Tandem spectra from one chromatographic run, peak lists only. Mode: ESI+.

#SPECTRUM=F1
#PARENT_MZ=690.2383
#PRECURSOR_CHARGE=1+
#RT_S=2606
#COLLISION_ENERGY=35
558.2471 100 | 420.2227 60 | 288.1592 42 | 270.1733 27 | 540.3333 9
271.1769 6 | 402.2393 5 | 384.2139 5

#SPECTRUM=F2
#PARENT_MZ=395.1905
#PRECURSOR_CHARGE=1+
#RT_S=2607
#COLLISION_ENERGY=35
376.9104 100 | 230.9385 18 | 248.9943 18 | 359.1222 10 | 146.9390 9
351.2813 8 | 341.1827 5 | 333.1797 4

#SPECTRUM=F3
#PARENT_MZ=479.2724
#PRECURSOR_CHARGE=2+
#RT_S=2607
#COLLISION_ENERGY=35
397.2947 100 | 434.8964 72 | 561.3084 59 | 421.0288 30 | 442.2227 16
398.3037 12 | 682.4366 10 | 562.4562 9 | 378.3470 7 | 300.2405 6

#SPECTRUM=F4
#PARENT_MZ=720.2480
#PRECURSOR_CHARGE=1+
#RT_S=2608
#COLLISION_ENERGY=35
270.1417 100 | 420.2360 62 | 570.2728 38 | 588.2500 31 | 288.1732 24
301.1104 21 | 402.2343 20 | 384.2540 17 | 487.2553 7 | 409.2907 6

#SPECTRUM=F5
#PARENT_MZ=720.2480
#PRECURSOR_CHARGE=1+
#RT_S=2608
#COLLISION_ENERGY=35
270.1508 100 | 420.2423 64 | 588.2841 34 | 570.3371 31 | 288.1801 24
301.1140 19 | 402.2264 17 | 384.2471 14 | 271.2322 12 | 421.2894 11

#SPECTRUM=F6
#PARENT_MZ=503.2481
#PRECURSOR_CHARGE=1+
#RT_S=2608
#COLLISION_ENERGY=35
485.1893 100 | 458.8477 59 | 441.4850 26 | 494.1100 18 | 323.1645 17
444.3067 16 | 487.2630 14 | 397.4226 14 | 438.2697 13 | 415.9421 13

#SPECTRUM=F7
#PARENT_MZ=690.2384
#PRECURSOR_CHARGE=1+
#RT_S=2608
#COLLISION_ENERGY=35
558.2844 100 | 420.2678 70 | 288.1658 53 | 270.1598 41 | 540.3456 17
402.3190 10 | 271.2136 8 | 384.3483 7 | 600.4257 6

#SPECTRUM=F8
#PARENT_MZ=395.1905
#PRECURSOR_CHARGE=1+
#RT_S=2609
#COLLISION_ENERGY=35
377.0085 100 | 231.0131 22 | 248.9761 17 | 358.8259 15 | 376.2391 13
351.0254 11 | 146.9288 8 | 341.0607 7

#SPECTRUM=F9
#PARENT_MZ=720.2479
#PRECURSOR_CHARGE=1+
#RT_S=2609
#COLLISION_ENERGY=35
270.1589 100 | 420.2679 61 | 588.3347 36 | 570.2748 34 | 301.1710 22
288.1550 19 | 402.2158 18 | 384.2320 13 | 487.2946 7 | 409.2494 7

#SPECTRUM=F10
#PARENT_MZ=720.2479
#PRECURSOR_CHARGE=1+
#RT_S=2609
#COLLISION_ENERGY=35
270.1886 100 | 420.2467 56 | 570.3140 31 | 588.3171 30 | 288.1453 23
301.0981 17 | 402.2554 16 | 384.2338 12 | 571.3907 11 | 271.2254 10

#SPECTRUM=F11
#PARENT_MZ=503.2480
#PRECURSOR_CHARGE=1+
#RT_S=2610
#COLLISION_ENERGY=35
458.6981 100 | 485.4023 72 | 341.1319 24 | 323.1775 24 | 441.4571 19
459.3930 17 | 398.1945 17 | 311.1008 16 | 402.2526 13 | 416.1150 12

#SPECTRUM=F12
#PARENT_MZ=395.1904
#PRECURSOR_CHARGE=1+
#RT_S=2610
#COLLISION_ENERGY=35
376.9013 100 | 230.9423 21 | 248.9636 18 | 351.2211 11 | 359.0861 9
341.0086 9 | 146.9799 8 | 127.0068 5 | 129.0665 4

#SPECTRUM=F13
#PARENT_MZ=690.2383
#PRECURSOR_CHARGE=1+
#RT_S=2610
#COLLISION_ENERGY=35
558.3145 100 | 420.2440 73 | 288.2484 52 | 270.1733 45 | 540.3401 18
402.2196 10 | 271.2178 9 | 384.2727 9

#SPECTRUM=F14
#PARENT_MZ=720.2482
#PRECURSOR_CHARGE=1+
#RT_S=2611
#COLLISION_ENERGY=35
270.1314 100 | 420.2260 61 | 570.3018 42 | 588.3745 38 | 288.1209 23
301.1917 21 | 402.1415 14 | 384.2609 13 | 409.2137 8 | 487.2554 7

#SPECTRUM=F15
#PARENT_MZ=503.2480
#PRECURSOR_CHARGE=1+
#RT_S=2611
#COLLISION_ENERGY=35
485.4337 100 | 323.1984 78 | 459.0379 68 | 486.6577 39 | 397.3731 27
444.8683 24 | 416.1842 22 | 311.0543 18 | 441.1220 15 | 341.1826 15

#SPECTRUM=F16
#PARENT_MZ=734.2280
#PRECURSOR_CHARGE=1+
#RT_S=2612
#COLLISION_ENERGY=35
690.2834 100 | 651.1679 54 | 420.2645 5 | 716.2068 5

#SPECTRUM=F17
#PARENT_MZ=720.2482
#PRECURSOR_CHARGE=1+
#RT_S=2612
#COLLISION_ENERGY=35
270.1856 100 | 420.2678 64 | 588.3560 37 | 570.3195 31 | 288.1806 25
301.2050 19 | 402.2065 15 | 384.2914 14 | 271.1946 13 | 571.3670 10

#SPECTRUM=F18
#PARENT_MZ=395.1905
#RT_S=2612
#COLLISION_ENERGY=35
376.9120 100 | 248.9890 17 | 231.0101 15 | 351.2534 15 | 359.0100 11
146.9678 9 | 333.0833 6 | 340.9067 6

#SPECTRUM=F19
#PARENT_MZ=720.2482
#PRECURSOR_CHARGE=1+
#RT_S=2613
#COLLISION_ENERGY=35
270.1486 100 | 420.3130 59 | 570.3735 41 | 588.2996 38 | 288.2456 22
301.0924 17 | 384.3018 13 | 402.2792 10 | 409.2055 10 | 487.3628 6

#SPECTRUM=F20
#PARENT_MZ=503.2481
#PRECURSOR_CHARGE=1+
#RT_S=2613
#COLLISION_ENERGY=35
323.2523 100 | 458.6632 75 | 485.5347 74 | 484.8493 49 | 459.2705 45
311.1969 41 | 441.2408 23 | 493.6634 19 | 309.3432 17 | 341.0149 16

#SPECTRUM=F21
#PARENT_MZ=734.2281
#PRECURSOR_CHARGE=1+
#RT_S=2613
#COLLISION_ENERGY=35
690.2969 100 | 651.1822 55 | 420.2767 6 | 716.3151 6

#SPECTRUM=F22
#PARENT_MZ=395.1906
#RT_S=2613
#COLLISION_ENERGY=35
377.0320 100 | 351.0881 28 | 230.9985 24 | 248.8725 23 | 376.3094 16
359.0290 14 | 146.9401 13 | 126.9629 6 | 128.9919 6 | 341.1236 4

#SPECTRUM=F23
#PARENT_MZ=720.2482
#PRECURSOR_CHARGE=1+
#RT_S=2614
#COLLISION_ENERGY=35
270.1336 100 | 420.2538 57 | 588.3062 34 | 570.2241 31 | 288.1187 23
301.1420 20 | 402.2220 17 | 384.2424 14 | 271.1520 13 | 571.3740 12

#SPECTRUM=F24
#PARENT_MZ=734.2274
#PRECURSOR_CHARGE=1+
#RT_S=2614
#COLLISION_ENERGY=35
690.3096 100 | 651.2042 52 | 716.2840 6

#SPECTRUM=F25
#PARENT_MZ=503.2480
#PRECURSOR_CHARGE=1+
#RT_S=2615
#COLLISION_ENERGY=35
485.2115 100 | 323.2563 71 | 311.1867 38 | 459.2488 30 | 458.4492 21
429.3725 17 | 341.0698 14 | 271.2278 11 | 255.0651 10 | 208.9261 10

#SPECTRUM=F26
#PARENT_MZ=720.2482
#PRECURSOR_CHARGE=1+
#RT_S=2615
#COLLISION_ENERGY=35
270.1360 100 | 420.2231 62 | 570.3841 39 | 588.3760 38 | 288.2297 23
301.1209 19 | 402.2559 16 | 384.2316 15 | 409.2253 7 | 252.0988 7

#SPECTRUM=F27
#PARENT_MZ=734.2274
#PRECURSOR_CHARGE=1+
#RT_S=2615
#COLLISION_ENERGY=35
690.2556 100 | 651.2177 57 | 691.2886 26 | 652.1872 10 | 716.2471 6
420.2535 5

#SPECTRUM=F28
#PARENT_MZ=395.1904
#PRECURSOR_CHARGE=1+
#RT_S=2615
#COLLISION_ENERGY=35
377.2190 100 | 351.1085 36 | 249.0070 30 | 231.0473 25 | 146.8473 15
358.9204 14 | 309.1755 8 | 333.3158 7 | 375.6996 7 | 340.8766 7

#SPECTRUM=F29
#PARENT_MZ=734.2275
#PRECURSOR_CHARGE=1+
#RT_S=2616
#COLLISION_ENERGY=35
690.2815 100 | 651.2283 53 | 716.2999 5 | 420.3170 5

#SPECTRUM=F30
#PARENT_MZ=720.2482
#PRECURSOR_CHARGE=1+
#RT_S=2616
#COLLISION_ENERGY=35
270.1466 100 | 420.3259 63 | 570.3724 39 | 588.2413 38 | 288.2540 27
301.1982 21 | 402.2435 18 | 384.2415 16 | 487.2866 12 | 409.1879 8

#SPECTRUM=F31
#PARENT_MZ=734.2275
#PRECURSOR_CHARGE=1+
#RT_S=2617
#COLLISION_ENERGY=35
690.2986 100 | 651.2224 52 | 691.3854 30 | 652.2584 11 | 716.2606 5
420.3411 5

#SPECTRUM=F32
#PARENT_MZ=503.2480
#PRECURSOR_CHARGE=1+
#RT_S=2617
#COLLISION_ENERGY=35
323.0975 100 | 485.1985 100 | 459.3542 23 | 311.3137 23 | 421.8409 18
341.2591 12 | 291.2059 11 | 371.1740 9 | 372.4439 8 | 458.5207 8

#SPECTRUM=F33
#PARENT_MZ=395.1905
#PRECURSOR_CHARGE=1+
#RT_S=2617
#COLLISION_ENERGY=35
377.1176 100 | 351.0624 35 | 376.4558 33 | 231.0428 25 | 248.9774 22
359.0303 18 | 146.9323 14 | 341.1546 8 | 129.0474 5

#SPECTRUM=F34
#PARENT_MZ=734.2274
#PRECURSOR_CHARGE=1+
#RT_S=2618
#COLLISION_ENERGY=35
690.2769 100 | 651.2164 52 | 420.3312 5 | 716.2669 5

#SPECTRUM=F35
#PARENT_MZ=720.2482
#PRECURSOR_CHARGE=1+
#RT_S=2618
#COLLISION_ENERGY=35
270.1874 100 | 420.2520 58 | 570.3893 36 | 588.2900 36 | 301.1618 25
288.1958 20 | 402.2607 19 | 384.3111 16 | 487.2152 7 | 702.2399 5

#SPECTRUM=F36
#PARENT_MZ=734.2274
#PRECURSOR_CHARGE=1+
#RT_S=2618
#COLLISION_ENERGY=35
690.3236 100 | 651.1845 52 | 691.2718 11 | 716.2386 5 | 420.3232 5
652.1959 5

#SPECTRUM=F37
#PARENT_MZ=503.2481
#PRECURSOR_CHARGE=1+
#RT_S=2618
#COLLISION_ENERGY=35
323.1873 100 | 341.0237 43 | 459.2590 42 | 485.0690 35 | 311.1728 33
485.8554 17 | 457.1347 16 | 251.1743 13 | 209.1130 13 | 443.2823 12

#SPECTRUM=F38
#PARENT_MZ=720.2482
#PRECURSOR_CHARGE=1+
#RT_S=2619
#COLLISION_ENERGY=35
270.1419 100 | 420.2910 58 | 588.3128 33 | 570.2773 31 | 288.1728 22
301.1096 19 | 402.2833 18 | 384.2382 16 | 271.1466 13 | 421.2938 11

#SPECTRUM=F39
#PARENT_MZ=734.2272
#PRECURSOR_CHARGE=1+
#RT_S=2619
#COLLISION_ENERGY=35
690.2929 100 | 651.1853 52 | 716.2585 6 | 420.2690 6

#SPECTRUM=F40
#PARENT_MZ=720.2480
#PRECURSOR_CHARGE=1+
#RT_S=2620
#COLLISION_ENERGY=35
270.2121 100 | 420.2522 59 | 570.3373 39 | 588.2875 38 | 288.1898 21
402.2957 21 | 384.1824 20 | 301.1969 19 | 252.1870 7 | 409.2272 7

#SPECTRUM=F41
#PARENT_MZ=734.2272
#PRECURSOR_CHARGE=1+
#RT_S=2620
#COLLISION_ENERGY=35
690.2767 100 | 651.2460 55 | 691.3173 17 | 652.2672 7 | 716.2180 5
420.2686 4

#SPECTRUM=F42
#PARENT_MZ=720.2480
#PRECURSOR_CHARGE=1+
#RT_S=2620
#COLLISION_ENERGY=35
270.1699 100 | 420.2456 59 | 588.3062 33 | 570.3376 32 | 288.2368 21
301.1075 19 | 402.2376 17 | 384.2660 14 | 271.1805 13 | 421.3016 10

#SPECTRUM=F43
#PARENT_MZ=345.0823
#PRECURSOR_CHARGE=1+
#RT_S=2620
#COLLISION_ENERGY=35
241.0466 100

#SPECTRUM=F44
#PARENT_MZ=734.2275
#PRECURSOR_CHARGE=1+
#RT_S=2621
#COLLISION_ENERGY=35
690.2918 100 | 651.2077 50 | 716.3086 6 | 420.2623 6

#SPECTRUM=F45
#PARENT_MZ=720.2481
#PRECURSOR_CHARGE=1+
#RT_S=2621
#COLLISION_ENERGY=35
270.1352 100 | 420.2659 61 | 588.3304 36 | 570.3067 35 | 301.0973 28
288.1641 25 | 402.2067 20 | 384.2124 18 | 252.0704 8 | 409.2839 8

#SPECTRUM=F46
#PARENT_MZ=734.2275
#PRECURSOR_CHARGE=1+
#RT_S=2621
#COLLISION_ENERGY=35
690.3159 100 | 651.2130 55 | 691.2438 24 | 652.2327 9 | 420.2375 5
716.2495 4

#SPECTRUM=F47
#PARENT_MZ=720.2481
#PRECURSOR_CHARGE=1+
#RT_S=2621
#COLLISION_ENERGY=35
270.1347 100 | 420.2546 59 | 588.2967 29 | 570.2944 28 | 288.1706 21
301.1060 20 | 402.2188 17 | 384.2533 13 | 271.1710 12 | 571.2970 11

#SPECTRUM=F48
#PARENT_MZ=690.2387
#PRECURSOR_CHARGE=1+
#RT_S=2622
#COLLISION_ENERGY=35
420.3261 100 | 558.2412 77 | 288.1761 42 | 270.1215 19 | 271.1927 11
540.2730 8

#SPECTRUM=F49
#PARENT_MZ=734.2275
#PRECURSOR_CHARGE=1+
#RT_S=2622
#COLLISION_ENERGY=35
690.2849 100 | 651.2633 55 | 716.2856 6 | 420.3761 5

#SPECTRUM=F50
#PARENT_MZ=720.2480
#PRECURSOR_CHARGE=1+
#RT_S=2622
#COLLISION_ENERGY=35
270.1641 100 | 420.2610 56 | 588.3370 37 | 570.3099 36 | 288.2892 21
301.2111 20 | 384.2889 18 | 402.2910 17 | 409.2468 8 | 487.2677 8

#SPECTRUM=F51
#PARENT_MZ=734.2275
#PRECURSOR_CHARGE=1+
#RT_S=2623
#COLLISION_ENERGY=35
690.3016 100 | 651.2358 57 | 691.3214 28 | 652.2160 12 | 716.2442 6
420.2704 5

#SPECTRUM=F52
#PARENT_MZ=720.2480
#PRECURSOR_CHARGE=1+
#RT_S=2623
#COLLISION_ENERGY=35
270.1499 100 | 420.2812 55 | 588.2923 31 | 570.3077 28 | 288.1892 21
301.0947 18 | 402.2141 15 | 384.2462 14 | 271.1614 10 | 571.3279 10

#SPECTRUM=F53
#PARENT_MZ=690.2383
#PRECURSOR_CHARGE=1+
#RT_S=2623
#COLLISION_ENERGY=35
420.2889 100 | 558.2692 65 | 288.1325 36 | 270.1646 14 | 271.1533 11
540.3096 5

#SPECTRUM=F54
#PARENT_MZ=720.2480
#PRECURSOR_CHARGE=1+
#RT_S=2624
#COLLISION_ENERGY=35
270.2377 100 | 420.2051 65 | 588.3043 43 | 570.2946 39 | 288.1732 27
301.1832 25 | 384.3032 20 | 402.2377 18 | 487.2413 9 | 702.4352 7

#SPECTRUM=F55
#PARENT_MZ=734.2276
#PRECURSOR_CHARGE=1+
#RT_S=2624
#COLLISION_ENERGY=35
690.2993 100 | 651.2029 50 | 716.2933 6 | 420.3322 5

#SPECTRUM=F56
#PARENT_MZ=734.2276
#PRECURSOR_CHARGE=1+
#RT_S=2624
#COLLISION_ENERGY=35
690.2825 100 | 651.1860 57 | 691.2951 33 | 652.1735 14 | 420.2580 5
716.2989 5

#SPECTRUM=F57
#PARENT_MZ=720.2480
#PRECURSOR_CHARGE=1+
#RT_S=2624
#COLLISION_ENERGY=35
270.1514 100 | 420.2923 62 | 588.3186 30 | 570.2798 29 | 288.1531 21
301.1309 20 | 402.2205 17 | 384.2095 14 | 271.1274 13 | 571.3724 12

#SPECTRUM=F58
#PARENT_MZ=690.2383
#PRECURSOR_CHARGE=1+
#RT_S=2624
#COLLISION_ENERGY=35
420.2672 100 | 558.3176 72 | 288.1777 38 | 270.1348 13 | 271.0958 11
540.3505 6

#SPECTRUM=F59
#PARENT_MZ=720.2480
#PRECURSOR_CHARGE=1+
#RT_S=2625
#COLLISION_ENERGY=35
270.1765 100 | 420.2943 64 | 588.3700 46 | 570.3483 42 | 301.2072 26
288.1637 24 | 384.2319 20 | 402.2666 18 | 409.2565 9 | 252.1685 9

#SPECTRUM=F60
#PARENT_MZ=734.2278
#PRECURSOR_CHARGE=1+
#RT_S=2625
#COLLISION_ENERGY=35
690.2565 100 | 651.2760 53 | 716.1873 6 | 420.2021 5

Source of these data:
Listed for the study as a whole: Petroselinum crispum, blank sample
Instrument: LTQ-FT (Thermo Fisher Scientific)
This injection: organism: Petroselinum crispum; cultivar: Paramount; tissue: shoot; treatment: cultivation shelf grown, 34S labeled
Project: LC-MS analysis of parsley
